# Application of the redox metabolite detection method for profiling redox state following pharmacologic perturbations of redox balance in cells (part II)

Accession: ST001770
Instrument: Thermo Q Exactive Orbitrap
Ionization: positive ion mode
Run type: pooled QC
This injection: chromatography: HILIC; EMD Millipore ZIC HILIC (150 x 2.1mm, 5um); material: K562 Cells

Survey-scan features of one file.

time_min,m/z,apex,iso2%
5.56,339.263,7.5e5,-
5.56,266.088,5.8e5,-
5.56,155.081,5.8e5,-
5.56,202.118,4.4e5,-
5.56,76.076,3.5e5,-
5.56,428.275,2.3e5,-
5.56,204.107,2.3e5,-
5.56,431.383,2.2e5,-
5.56,216.098,2.2e5,-
5.56,204.201,2.1e5,-
5.56,339.344,1.6e5,-
5.56,102.091,1.3e5,-
5.56,358.233,1.3e5,-
5.56,464.373,1.2e5,-
5.56,198.128,1.1e5,-
5.56,177.113,1.1e5,-
5.56,442.036,9.9e4,-
5.56,474.378,8.4e4,-
5.56,112.112,8.0e4,-
5.56,261.121,7.7e4,-
5.56,209.153,6.9e4,-
5.56,168.977,6.4e4,-
5.56,218.138,5.4e4,-
5.60,408.970,2.9e5,-
5.60,177.058,1.6e5,-
5.60,192.050,1.4e5,-
5.60,436.341,1.1e5,-
5.60,172.152,9.9e4,-
5.60,282.221,8.8e4,-
5.60,383.399,8.5e4,-
5.60,344.227,6.6e4,-
5.63,145.049,5.7e5,-
5.63,204.087,1.3e5,-
5.63,162.072,9.0e4,-
5.63,304.247,6.6e4,-
5.63,265.179,6.5e4,-
5.67,284.098,5.1e5,-
5.67,84.044,1.5e5,-
5.67,782.565,1.1e5,-
5.67,74.097,1.0e5,-
